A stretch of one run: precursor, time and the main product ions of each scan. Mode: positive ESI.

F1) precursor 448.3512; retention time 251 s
81.033(11); 100.076(12); 116.071(19); 128.071(238); 129.075(13); 156.102(11); 161.133(51); 162.138(11); 255.213(34); 273.221(41); 383.295(14); 412.327(16); 430.331(1000); 431.335(349); 432.337(64); 433.335(10)

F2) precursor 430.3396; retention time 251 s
100.074(94); 128.070(1000); 129.075(190); 131.087(71); 135.078(68); 137.055(62); 140.107(61); 147.118(65); 156.103(132); 161.131(176); 186.153(64); 255.209(101); 273.222(119); 274.224(134); 337.913(75); 357.987(62); 358.192(60); 413.328(63)

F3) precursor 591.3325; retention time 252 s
89.061(28); 180.099(28); 305.190(33); 343.160(29); 345.181(52); 425.261(20); 466.228(35); 467.236(31); 468.244(62); 469.257(78); 470.264(1000); 471.264(82); 481.263(20); 503.995(29); 515.139(27); 542.202(23); 589.318(56); 589.647(37)

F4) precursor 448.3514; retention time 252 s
81.033(12); 100.078(17); 110.060(14); 128.071(367); 129.073(27); 135.117(12); 140.105(26); 156.101(50); 158.121(10); 159.116(16); 161.133(56); 162.136(14); 173.136(14); 255.211(46); 256.219(15); 273.221(58); 412.323(19); 430.262(10); 430.332(1000); 431.335(333); 432.341(54)

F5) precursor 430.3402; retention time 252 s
119.085(118); 128.070(1000); 147.115(121); 156.102(164); 161.132(261); 162.137(113); 163.114(114); 223.149(102); 255.211(141); 262.082(111); 273.219(113); 412.322(114); 416.243(104)

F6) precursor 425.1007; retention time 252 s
114.062(28); 126.054(37); 180.102(64); 218.017(59); 236.029(81); 237.015(80); 243.057(28); 282.028(25); 301.030(1000); 302.031(232); 336.940(29); 407.080(94); 408.082(33); 425.095(175)

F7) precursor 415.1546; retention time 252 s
79.055(26); 81.069(74); 82.069(13); 84.081(47); 98.096(273); 107.064(13); 180.100(37); 209.023(16); 218.024(17); 219.025(11); 220.037(11); 232.096(119); 233.098(14); 236.033(11); 237.026(24); 253.034(25); 281.024(19); 298.101(22); 301.030(900); 302.030(97); 303.038(17); 308.024(10); 315.104(54); 316.110(16); 318.055(20); 323.183(12); 345.181(22); 398.071(20); 398.119(1000); 399.122(164); 400.122(32)

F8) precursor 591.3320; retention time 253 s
124.081(100); 126.088(142); 180.100(132); 210.120(110); 277.192(109); 293.183(112); 343.160(117); 345.172(139); 449.125(107); 465.221(110); 466.230(162); 467.237(142); 468.237(145); 469.266(102); 470.265(1000); 471.272(102); 527.186(102); 574.231(110); 589.307(315)

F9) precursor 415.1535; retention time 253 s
79.054(21); 81.070(94); 82.066(28); 84.081(34); 98.097(270); 99.099(27); 135.008(11); 209.021(28); 218.020(17); 219.025(12); 232.096(116); 233.100(17); 236.029(23); 237.017(32); 253.028(27); 281.025(12); 298.107(17); 301.030(1000); 302.032(120); 303.035(16); 315.107(59); 318.054(21); 398.118(932); 399.122(194); 400.127(23)

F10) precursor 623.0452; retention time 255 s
289.943(44); 291.939(50); 331.953(73); 333.951(49); 344.171(48); 351.959(58); 353.957(43); 393.968(168); 395.969(47); 413.977(145); 415.974(170); 455.988(164); 457.979(50); 468.248(83); 475.994(202); 477.990(434); 540.005(1000); 541.008(135); 558.018(382); 593.335(86)

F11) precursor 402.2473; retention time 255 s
83.085(404); 98.923(55); 126.091(756); 166.088(164); 168.102(175); 171.100(55); 175.123(84); 180.102(719); 195.113(139); 214.905(64); 223.108(49); 255.148(76); 259.143(143); 308.180(70); 313.194(55); 325.191(155); 331.198(55); 335.089(51); 340.195(48); 341.188(96); 342.212(55); 374.216(62); 375.213(69); 377.158(49); 379.037(65); 379.326(62); 386.209(1000); 387.212(164); 388.219(134); 389.233(64)

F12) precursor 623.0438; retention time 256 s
289.945(50); 331.953(71); 351.959(42); 393.972(174); 395.968(45); 413.976(137); 415.974(156); 455.989(151); 475.992(171); 477.990(438); 478.984(45); 540.006(1000); 541.010(127); 558.016(323); 559.024(49)

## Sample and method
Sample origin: Homo sapiens
Mass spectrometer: maXis
Preparation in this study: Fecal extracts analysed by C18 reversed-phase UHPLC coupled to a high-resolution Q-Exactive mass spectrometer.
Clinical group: Crohn's disease
Material: feces
Data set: IBD Severity Part 2 Human Samples
Repository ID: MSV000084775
